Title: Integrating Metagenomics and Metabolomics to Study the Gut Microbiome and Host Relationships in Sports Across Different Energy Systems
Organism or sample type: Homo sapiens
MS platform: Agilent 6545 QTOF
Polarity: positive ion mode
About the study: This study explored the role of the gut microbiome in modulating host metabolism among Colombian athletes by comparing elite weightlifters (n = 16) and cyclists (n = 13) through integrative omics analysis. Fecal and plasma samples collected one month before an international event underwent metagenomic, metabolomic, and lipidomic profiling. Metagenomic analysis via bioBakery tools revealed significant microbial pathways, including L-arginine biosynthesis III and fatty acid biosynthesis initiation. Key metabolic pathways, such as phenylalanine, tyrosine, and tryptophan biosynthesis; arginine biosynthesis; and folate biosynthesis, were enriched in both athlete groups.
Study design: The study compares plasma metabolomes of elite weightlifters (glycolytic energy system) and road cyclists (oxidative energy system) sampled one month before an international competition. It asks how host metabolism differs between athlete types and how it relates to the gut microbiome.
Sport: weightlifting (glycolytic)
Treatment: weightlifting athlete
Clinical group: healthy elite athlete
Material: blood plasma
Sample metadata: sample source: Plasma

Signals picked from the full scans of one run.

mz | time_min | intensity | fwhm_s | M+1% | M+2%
207.033 | 10.67 | 2.1e3 | 4 | - | -
224.064 | 10.67 | 2.1e3 | 3 | - | -
209.012 | 10.67 | 1.4e3 | 5 | - | -
282.280 | 10.71 | 1.2e3 | 6 | - | -
105.033 | 10.72 | 2.1e3 | 9 | - | -
544.341 | 10.72 | 1.8e3 | 5 | - | -
107.049 | 10.74 | 3.3e3 | 11 | - | -
412.322 | 10.76 | 3.8e3 | 3 | - | -
296.295 | 10.76 | 3.6e3 | 5 | 24 | -
286.311 | 10.76 | 1.7e3 | 5 | - | -
549.139 | 10.77 | 1.8e3 | 4 | - | -
84.938 | 10.77 | 1.4e3 | 5 | - | -
257.226 | 10.79 | 1.4e3 | 5 | - | -
141.113 | 10.81 | 1.2e3 | 14 | - | -
418.307 | 10.82 | 5.1e3 | 4 | - | -
500.276 | 10.84 | 1.7e3 | 4 | - | -
85.943 | 10.84 | 1.5e3 | 10 | - | -
585.375 | 10.84 | 1.2e3 | 30 | - | -
295.227 | 10.86 | 4.6e3 | 6 | 21 | -
269.118 | 10.86 | 3.3e3 | 5 | - | -
277.217 | 10.86 | 2.5e3 | 5 | - | -
409.220 | 10.86 | 2.3e3 | 4 | - | -
85.945 | 10.86 | 1.5e3 | 24 | - | -
442.353 | 10.86 | 1.5e3 | 6 | - | -
121.101 | 10.86 | 1.3e3 | 47 | - | -
242.285 | 10.87 | 2.1e3 | 8 | - | -
526.293 | 10.89 | 6.2e3 | 4 | - | -
385.274 | 10.89 | 3.1e3 | 4 | - | -
658.292 | 10.89 | 2.9e3 | 5 | - | -
200.201 | 10.89 | 2.1e3 | 5 | - | -
611.228 | 10.89 | 2.1e3 | 5 | - | -
658.222 | 10.89 | 1.3e3 | 5 | - | -
792.487 | 10.90 | 6.1e3 | 3 | - | -
547.299 | 10.90 | 5.5e3 | 4 | - | -
483.248 | 10.90 | 5.1e3 | 4 | - | -
574.258 | 10.90 | 4.4e3 | 4 | 42 | -
546.797 | 10.90 | 4.0e3 | 4 | - | -
1065.637 | 10.90 | 3.9e3 | 4 | - | -
865.341 | 10.90 | 3.5e3 | 4 | 46 | -
258.111 | 10.90 | 3.2e3 | 4 | - | -
829.317 | 10.90 | 3.1e3 | 5 | - | -
622.265 | 10.90 | 3.1e3 | 6 | - | -
642.247 | 10.90 | 3.1e3 | 6 | - | -
240.100 | 10.90 | 3.0e3 | 5 | - | -
539.312 | 10.90 | 3.0e3 | 4 | - | -
588.315 | 10.90 | 2.8e3 | 5 | - | -
687.245 | 10.90 | 2.6e3 | 5 | 59 | -
640.286 | 10.90 | 2.5e3 | 4 | - | -
610.233 | 10.90 | 2.3e3 | 5 | - | -
637.419 | 10.90 | 2.2e3 | 4 | - | -
585.252 | 10.90 | 1.9e3 | 5 | - | -
185.103 | 10.90 | 1.7e3 | 4 | - | -
499.222 | 10.90 | 1.4e3 | 4 | - | -
591.262 | 10.90 | 1.3e3 | 4 | - | -
625.245 | 10.90 | 1.3e3 | 5 | - | -
887.321 | 10.90 | 1.2e3 | 5 | - | -
1001.658 | 10.92 | 4.5e3 | 4 | - | -
102.091 | 10.92 | 2.0e3 | 10 | - | -
621.300 | 10.92 | 2.0e3 | 4 | - | -
504.308 | 10.94 | 8.2e3 | 4 | 38 | -
1087.670 | 10.94 | 2.8e3 | 4 | - | -
591.324 | 10.94 | 2.2e3 | 3 | - | -
358.278 | 10.94 | 1.5e3 | 4 | - | -
643.259 | 10.95 | 5.3e3 | 5 | - | -
582.295 | 10.95 | 4.2e3 | 4 | 42 | -
224.128 | 10.95 | 4.0e3 | 54 | - | -
633.228 | 10.95 | 3.8e3 | 4 | - | -
586.309 | 10.95 | 2.5e3 | 5 | - | -
526.330 | 10.95 | 2.0e3 | 6 | - | -
598.261 | 10.95 | 1.5e3 | 5 | - | -
646.267 | 10.95 | 1.4e3 | 7 | - | -
341.252 | 10.95 | 1.4e3 | 5 | - | -
223.133 | 10.97 | 6.8e3 | 4 | - | -
165.055 | 11.00 | 1.2e3 | 29 | - | -
494.325 | 11.02 | 5.9e3 | 7 | - | -
106.992 | 11.02 | 2.0e3 | 6 | - | -
415.321 | 11.02 | 2.0e3 | 6 | - | -
397.310 | 11.02 | 1.4e3 | 4 | - | -
95.086 | 11.02 | 1.2e3 | 15 | - | -
293.175 | 11.04 | 3.5e3 | 5 | - | -
219.175 | 11.04 | 1.5e3 | 4 | - | -
338.342 | 11.05 | 3.5e3 | 12 | 36 | -
235.206 | 11.05 | 1.6e3 | 10 | - | -
460.283 | 11.07 | 6.0e3 | 4 | - | -
577.209 | 11.07 | 5.2e3 | 4 | - | -
385.274 | 11.07 | 4.6e3 | 4 | - | -
306.279 | 11.07 | 4.6e3 | 4 | - | -
780.552 | 11.07 | 3.4e3 | 7 | 55 | -
263.237 | 11.07 | 1.5e3 | 13 | - | -
786.653 | 11.07 | 1.4e3 | 9 | - | -
522.256 | 11.07 | 1.4e3 | 6 | - | -
480.343 | 11.07 | 1.3e3 | 7 | - | -
804.553 | 11.09 | 4.1e3 | 5 | - | -
508.340 | 11.09 | 3.7e3 | 4 | - | -
256.301 | 11.09 | 2.2e3 | 6 | - | -
361.274 | 11.10 | 7.9e3 | 4 | 27 | -
484.282 | 11.10 | 2.6e3 | 5 | - | -
207.174 | 11.10 | 1.3e3 | 9 | - | -
98.974 | 11.10 | 1.2e3 | 12 | - | -
281.296 | 11.12 | 6.4e3 | 4 | - | -
574.260 | 11.12 | 5.9e3 | 7 | 35 | 75
997.627 | 11.12 | 5.8e3 | 4 | 54 | -
483.249 | 11.12 | 4.9e3 | 8 | - | -
865.341 | 11.12 | 4.9e3 | 6 | 41 | -
563.312 | 11.12 | 4.0e3 | 7 | - | -
1083.640 | 11.12 | 3.7e3 | 6 | - | -
578.257 | 11.12 | 2.4e3 | 5 | - | -
604.292 | 11.12 | 2.4e3 | 7 | 58 | -
1045.625 | 11.12 | 2.3e3 | 4 | 72 | -
807.336 | 11.12 | 1.7e3 | 6 | - | -
539.313 | 11.14 | 8.1e3 | 4 | 65 | -
623.440 | 11.14 | 7.1e3 | 5 | - | -
1069.135 | 11.14 | 7.0e3 | 4 | - | -
790.989 | 11.14 | 5.0e3 | 4 | 106 | -
531.324 | 11.14 | 4.6e3 | 5 | 95 | -
637.420 | 11.14 | 4.4e3 | 6 | - | -
798.979 | 11.14 | 4.4e3 | 4 | 84 | -
1058.646 | 11.14 | 3.9e3 | 4 | 80 | -
240.100 | 11.14 | 3.6e3 | 5 | - | -
1062.154 | 11.14 | 3.3e3 | 4 | - | -
166.063 | 11.14 | 3.0e3 | 6 | - | -
591.263 | 11.14 | 2.8e3 | 5 | - | -
809.966 | 11.14 | 2.0e3 | 4 | - | -
1090.128 | 11.15 | 7.4e3 | 5 | 157 | -
818.463 | 11.15 | 4.2e3 | 5 | 152 | -
1093.134 | 11.15 | 2.4e3 | 5 | - | -
312.029 | 11.15 | 2.1e3 | 5 | - | -
1082.641 | 11.15 | 1.8e3 | 4 | 106 | -
1071.642 | 11.15 | 1.8e3 | 7 | - | -
280.080 | 11.15 | 1.4e3 | 6 | - | -
562.309 | 11.17 | 8.1e3 | 8 | - | -
803.987 | 11.17 | 7.5e3 | 4 | 75 | -
558.796 | 11.17 | 6.7e3 | 4 | 49 | -
526.330 | 11.17 | 5.0e3 | 5 | 39 | -
560.298 | 11.17 | 4.7e3 | 7 | 54 | -
815.988 | 11.17 | 4.4e3 | 4 | 74 | -
551.313 | 11.17 | 4.1e3 | 4 | - | -
802.989 | 11.17 | 2.9e3 | 5 | 103 | -
830.461 | 11.17 | 2.7e3 | 6 | 146 | -
571.297 | 11.17 | 2.4e3 | 6 | 64 | -
588.316 | 11.17 | 2.2e3 | 7 | - | -
815.488 | 11.17 | 2.2e3 | 4 | - | -
564.309 | 11.17 | 2.0e3 | 6 | - | -
598.259 | 11.17 | 2.0e3 | 7 | - | -
822.979 | 11.17 | 1.9e3 | 4 | - | -
543.826 | 11.17 | 1.9e3 | 4 | - | -
889.342 | 11.17 | 1.7e3 | 5 | - | -
256.003 | 11.17 | 1.6e3 | 4 | - | -
833.468 | 11.17 | 1.3e3 | 4 | - | -
643.258 | 11.19 | 5.3e3 | 4 | 43 | -
586.309 | 11.19 | 5.1e3 | 4 | 30 | -
600.261 | 11.19 | 2.3e3 | 4 | 52 | 75
570.796 | 11.19 | 2.0e3 | 7 | - | -
642.247 | 11.19 | 1.9e3 | 5 | - | -
507.250 | 11.19 | 1.8e3 | 4 | - | -
484.252 | 11.19 | 1.3e3 | 6 | - | -
820.525 | 11.19 | 1.2e3 | 16 | - | -
658.291 | 11.20 | 4.1e3 | 5 | 28 | -
609.228 | 11.20 | 3.1e3 | 10 | - | -
687.245 | 11.20 | 3.0e3 | 4 | 37 | -
677.215 | 11.20 | 2.2e3 | 4 | - | -
610.233 | 11.20 | 2.1e3 | 10 | - | -
633.229 | 11.20 | 1.9e3 | 4 | - | -
611.227 | 11.20 | 1.7e3 | 9 | - | -
640.286 | 11.20 | 1.6e3 | 3 | - | -
496.340 | 11.22 | 4.7e3 | 5 | - | -
78.997 | 11.22 | 4.2e3 | 13 | - | -
194.118 | 11.22 | 3.8e3 | 28 | - | -
667.186 | 11.22 | 2.3e3 | 4 | - | -
133.065 | 11.22 | 1.5e3 | 4 | - | -
742.576 | 11.22 | 1.2e3 | 8 | - | -
242.285 | 11.25 | 5.1e3 | 5 | - | -
315.196 | 11.27 | 6.6e3 | 5 | 21 | -
133.102 | 11.27 | 3.5e3 | 5 | - | -
189.091 | 11.27 | 2.4e3 | 3 | - | -
337.177 | 11.27 | 1.9e3 | 4 | - | -
113.963 | 11.27 | 1.4e3 | 28 | - | -
165.092 | 11.27 | 1.3e3 | 7 | - | -
93.984 | 11.27 | 1.3e3 | 8 | - | -
149.060 | 11.27 | 1.3e3 | 25 | - | -
118.967 | 11.27 | 1.2e3 | 24 | - | -
468.346 | 11.28 | 2.9e3 | 4 | - | -
119.086 | 11.28 | 2.4e3 | 4 | - | -
123.117 | 11.28 | 1.5e3 | 6 | - | -
106.992 | 11.28 | 1.3e3 | 15 | - | -
478.294 | 11.30 | 4.3e3 | 5 | 23 | -
454.293 | 11.32 | 7.0e3 | 4 | - | -
128.951 | 11.32 | 1.5e3 | 29 | - | -
158.190 | 11.32 | 1.4e3 | 7 | - | -
186.222 | 11.32 | 1.3e3 | 10 | - | -
743.578 | 11.32 | 1.2e3 | 19 | - | -
530.321 | 11.33 | 1.3e3 | 4 | - | -
135.044 | 11.35 | 4.3e3 | 28 | - | -
85.943 | 11.35 | 2.4e3 | 28 | - | -
542.323 | 11.37 | 5.7e3 | 6 | - | -
663.245 | 11.37 | 3.1e3 | 7 | - | -
600.265 | 11.37 | 2.2e3 | 5 | - | -
1068.585 | 11.37 | 1.7e3 | 4 | 77 | -
767.987 | 11.37 | 1.7e3 | 4 | - | -
558.294 | 11.37 | 1.6e3 | 5 | - | -
770.966 | 11.38 | 7.1e3 | 4 | - | -
523.299 | 11.38 | 7.1e3 | 5 | 34 | -
459.249 | 11.38 | 6.2e3 | 5 | - | -
522.798 | 11.38 | 5.9e3 | 4 | 41 | 56
1074.597 | 11.38 | 5.8e3 | 4 | - | -
277.217 | 11.38 | 5.2e3 | 5 | - | -
1029.629 | 11.38 | 4.5e3 | 4 | 75 | -
754.991 | 11.38 | 4.5e3 | 4 | 92 | -
1035.639 | 11.38 | 4.4e3 | 5 | 56 | -
166.063 | 11.38 | 4.4e3 | 4 | - | -
258.110 | 11.38 | 4.0e3 | 5 | - | -
598.266 | 11.38 | 3.8e3 | 6 | - | -
841.343 | 11.38 | 3.7e3 | 5 | 57 | -
240.100 | 11.38 | 3.0e3 | 5 | - | -
564.315 | 11.38 | 3.0e3 | 5 | 51 | 97
618.248 | 11.38 | 3.0e3 | 6 | - | -
580.292 | 11.38 | 3.0e3 | 6 | 30 | -
804.477 | 11.38 | 2.8e3 | 4 | - | -
1037.654 | 11.38 | 2.7e3 | 3 | - | -
507.325 | 11.38 | 2.5e3 | 5 | - | -
185.102 | 11.38 | 2.3e3 | 5 | - | -
861.481 | 11.38 | 2.2e3 | 5 | - | -
399.359 | 11.38 | 2.1e3 | 5 | - | -
552.260 | 11.38 | 2.1e3 | 5 | - | -
295.227 | 11.38 | 2.0e3 | 5 | - | -
619.252 | 11.38 | 2.0e3 | 8 | 51 | -
862.485 | 11.38 | 1.9e3 | 4 | - | -
766.489 | 11.38 | 1.9e3 | 5 | - | -
567.261 | 11.38 | 1.8e3 | 4 | - | -
783.337 | 11.38 | 1.2e3 | 6 | - | -
515.315 | 11.40 | 4.1e3 | 4 | - | -
524.300 | 11.40 | 3.4e3 | 4 | 97 | -
1091.596 | 11.40 | 2.5e3 | 4 | - | -
499.393 | 11.40 | 2.2e3 | 5 | - | -
591.261 | 11.40 | 2.1e3 | 8 | - | -
578.256 | 11.40 | 2.1e3 | 8 | - | -
830.499 | 11.40 | 1.8e3 | 6 | 68 | -
863.324 | 11.40 | 1.6e3 | 6 | - | -
1090.592 | 11.40 | 1.3e3 | 4 | - | -
823.332 | 11.40 | 1.2e3 | 4 | - | -
528.309 | 11.42 | 6.4e3 | 4 | 34 | -
579.262 | 11.42 | 4.4e3 | 6 | 29 | -
224.128 | 11.42 | 3.4e3 | 30 | - | -
805.319 | 11.42 | 2.6e3 | 5 | 34 | -
664.248 | 11.42 | 1.9e3 | 5 | - | -
616.286 | 11.42 | 1.8e3 | 7 | - | -
653.215 | 11.42 | 1.7e3 | 7 | - | -
1041.682 | 11.42 | 1.6e3 | 4 | - | -
796.524 | 11.42 | 1.3e3 | 9 | - | -
533.788 | 11.42 | 1.2e3 | 5 | - | -
852.481 | 11.42 | 1.2e3 | 4 | - | -
585.230 | 11.43 | 5.3e3 | 7 | 41 | 37
804.553 | 11.43 | 4.3e3 | 20 | 53 | -
806.569 | 11.43 | 2.9e3 | 19 | - | -
634.292 | 11.43 | 2.3e3 | 7 | 46 | -
346.010 | 11.43 | 1.7e3 | 25 | - | -
588.234 | 11.43 | 1.5e3 | 8 | - | -
634.220 | 11.43 | 1.3e3 | 7 | - | -
121.040 | 11.43 | 1.2e3 | 14 | - | -
506.361 | 11.45 | 5.8e3 | 4 | - | -
568.339 | 11.45 | 5.4e3 | 4 | 32 | -
780.554 | 11.45 | 3.9e3 | 19 | - | -
327.079 | 11.45 | 1.8e3 | 5 | - | -
437.374 | 11.45 | 1.5e3 | 6 | - | -
592.338 | 11.48 | 4.3e3 | 5 | 40 | -
760.634 | 11.48 | 1.5e3 | 9 | - | -
669.273 | 11.48 | 1.5e3 | 4 | - | -
122.054 | 11.48 | 1.2e3 | 29 | - | -
413.306 | 11.50 | 1.7e3 | 5 | - | -
408.130 | 11.50 | 1.3e3 | 14 | - | -
344.353 | 11.50 | 1.2e3 | 4 | - | -
357.147 | 11.50 | 1.2e3 | 10 | - | -
75.946 | 11.52 | 6.5e3 | 15 | - | -
338.342 | 11.52 | 4.7e3 | 14 | - | -
179.143 | 11.52 | 2.0e3 | 5 | - | -
388.345 | 11.52 | 2.0e3 | 5 | - | -
605.309 | 11.52 | 1.9e3 | 5 | - | -
105.070 | 11.52 | 1.7e3 | 7 | - | -
239.165 | 11.52 | 1.6e3 | 4 | - | -
222.113 | 11.52 | 1.5e3 | 27 | - | -
212.237 | 11.52 | 1.4e3 | 9 | - | -
520.383 | 11.52 | 1.2e3 | 11 | - | -
149.023 | 11.53 | 3.2e3 | 16 | - | -
119.087 | 11.53 | 2.4e3 | 8 | - | -
77.039 | 11.53 | 1.9e3 | 5 | - | -
112.099 | 11.53 | 1.4e3 | 11 | - | -
100.957 | 11.55 | 3.2e3 | 11 | - | -
107.086 | 11.55 | 1.5e3 | 17 | - | -
106.943 | 11.56 | 1.5e3 | 6 | - | -
158.154 | 11.56 | 1.2e3 | 10 | - | -
476.275 | 11.58 | 3.6e3 | 5 | - | -
191.086 | 11.58 | 3.4e3 | 4 | - | -
786.653 | 11.58 | 1.5e3 | 14 | - | -
436.283 | 11.60 | 3.0e3 | 4 | - | -
302.020 | 11.60 | 2.9e3 | 27 | - | -
279.232 | 11.60 | 1.3e3 | 18 | - | -
140.068 | 11.60 | 1.3e3 | 4 | - | -
87.936 | 11.60 | 1.2e3 | 42 | - | -
781.556 | 11.61 | 2.0e3 | 18 | - | -
504.346 | 11.61 | 1.6e3 | 8 | - | -
193.122 | 11.61 | 1.5e3 | 6 | - | -
369.352 | 11.61 | 1.4e3 | 18 | - | -
249.185 | 11.63 | 7.0e3 | 4 | - | -
1082.563 | 11.63 | 5.0e3 | 3 | - | -
585.229 | 11.63 | 3.9e3 | 4 | - | -
225.185 | 11.63 | 1.7e3 | 3 | - | -
85.942 | 11.63 | 1.6e3 | 18 | - | -
596.263 | 11.65 | 7.9e3 | 9 | - | -
1030.632 | 11.65 | 7.4e3 | 6 | 45 | -
459.249 | 11.65 | 7.3e3 | 9 | - | -
1047.595 | 11.65 | 5.1e3 | 6 | - | -
539.313 | 11.65 | 2.9e3 | 9 | - | -
283.264 | 11.65 | 2.4e3 | 5 | - | -
1050.591 | 11.65 | 1.8e3 | 5 | - | -
366.664 | 11.65 | 1.3e3 | 5 | - | -
762.979 | 11.66 | 6.8e3 | 5 | 80 | -
754.991 | 11.66 | 6.6e3 | 6 | 89 | -
507.324 | 11.66 | 6.5e3 | 6 | 72 | -
508.321 | 11.66 | 6.1e3 | 8 | 42 | -
1010.645 | 11.66 | 5.7e3 | 5 | 109 | -
897.692 | 11.66 | 4.4e3 | 4 | 49 | -
314.030 | 11.66 | 3.4e3 | 6 | - | -
312.029 | 11.66 | 3.1e3 | 5 | - | -
1017.133 | 11.66 | 2.9e3 | 4 | - | -
550.261 | 11.66 | 2.3e3 | 7 | - | -
140.544 | 11.66 | 2.1e3 | 3 | - | -
256.024 | 11.66 | 1.3e3 | 4 | - | -
1043.136 | 11.68 | 5.5e3 | 5 | 142 | -
166.063 | 11.68 | 5.3e3 | 5 | - | -
570.355 | 11.68 | 5.2e3 | 6 | - | -
1091.599 | 11.68 | 4.7e3 | 6 | 58 | 47
567.262 | 11.68 | 3.9e3 | 6 | 23 | -
1045.141 | 11.68 | 3.9e3 | 4 | 94 | -
450.358 | 11.68 | 2.9e3 | 6 | - | -
1091.704 | 11.68 | 2.7e3 | 4 | - | -
1020.693 | 11.68 | 2.6e3 | 6 | - | -
795.473 | 11.68 | 2.4e3 | 5 | 82 | -
352.186 | 11.68 | 2.1e3 | 6 | - | -
237.993 | 11.68 | 2.1e3 | 5 | - | -
148.532 | 11.68 | 2.0e3 | 4 | - | -
316.025 | 11.68 | 1.9e3 | 7 | - | -
773.017 | 11.68 | 1.3e3 | 5 | - | -
1063.671 | 11.70 | 6.8e3 | 4 | 48 | -
841.342 | 11.70 | 4.9e3 | 8 | 41 | -
1014.156 | 11.70 | 4.3e3 | 6 | 29 | -
552.260 | 11.70 | 4.2e3 | 8 | 50 | 38
613.419 | 11.70 | 3.2e3 | 7 | - | -
1027.664 | 11.70 | 3.2e3 | 5 | 144 | -
580.293 | 11.70 | 3.1e3 | 9 | 28 | -
267.648 | 11.70 | 2.9e3 | 6 | - | -
240.100 | 11.70 | 2.8e3 | 12 | - | -
1048.598 | 11.70 | 2.6e3 | 6 | 79 | -
796.972 | 11.70 | 2.4e3 | 4 | 57 | -
548.306 | 11.70 | 2.1e3 | 5 | - | -
1042.590 | 11.70 | 2.0e3 | 6 | - | -
1030.164 | 11.70 | 1.6e3 | 5 | - | -
780.995 | 11.70 | 1.5e3 | 5 | 138 | -
756.034 | 11.70 | 1.5e3 | 6 | - | -
1068.594 | 11.70 | 1.4e3 | 4 | - | -
1079.637 | 11.70 | 1.4e3 | 4 | - | -
1054.621 | 11.70 | 1.4e3 | 4 | 78 | -
1036.154 | 11.70 | 1.3e3 | 4 | - | -
798.421 | 11.70 | 1.2e3 | 5 | - | -
1031.126 | 11.70 | 1.2e3 | 5 | - | -
1035.639 | 11.71 | 5.8e3 | 7 | 51 | 29
568.338 | 11.71 | 5.5e3 | 9 | 40 | -
508.340 | 11.71 | 5.4e3 | 8 | - | -
598.266 | 11.71 | 5.0e3 | 9 | 34 | -
1065.645 | 11.71 | 3.4e3 | 4 | 46 | -
1075.601 | 11.71 | 3.2e3 | 5 | - | -
591.263 | 11.71 | 3.0e3 | 8 | - | -
1094.599 | 11.71 | 2.7e3 | 9 | 71 | -
597.267 | 11.71 | 2.4e3 | 9 | - | -
533.786 | 11.71 | 2.1e3 | 9 | - | -
593.264 | 11.71 | 1.8e3 | 7 | - | -
783.457 | 11.71 | 1.7e3 | 3 | 89 | -
566.310 | 11.71 | 1.5e3 | 8 | - | -
475.222 | 11.71 | 1.5e3 | 8 | - | -
460.252 | 11.71 | 1.5e3 | 9 | - | -
520.368 | 11.71 | 1.4e3 | 9 | - | -
584.312 | 11.71 | 1.3e3 | 7 | - | -
602.276 | 11.71 | 1.3e3 | 7 | - | -
508.362 | 11.71 | 1.3e3 | 6 | - | -
1017.688 | 11.73 | 7.7e3 | 4 | 76 | -
341.269 | 11.73 | 2.4e3 | 4 | - | -
688.328 | 11.73 | 1.7e3 | 5 | - | -
1039.668 | 11.73 | 1.7e3 | 8 | 79 | -
783.335 | 11.73 | 1.6e3 | 10 | - | -
805.318 | 11.73 | 1.6e3 | 4 | - | -
566.306 | 11.73 | 1.6e3 | 13 | - | -
863.329 | 11.73 | 1.2e3 | 4 | - | -
830.496 | 11.73 | 1.2e3 | 4 | - | -
585.229 | 11.75 | 4.7e3 | 6 | 43 | 67
663.245 | 11.75 | 4.2e3 | 5 | 45 | -
634.292 | 11.75 | 4.2e3 | 5 | 27 | -
618.247 | 11.75 | 3.4e3 | 6 | 45 | -
579.261 | 11.75 | 2.8e3 | 5 | - | -
606.298 | 11.75 | 2.7e3 | 8 | - | -
601.246 | 11.75 | 2.5e3 | 5 | - | -
643.188 | 11.75 | 1.9e3 | 4 | - | -
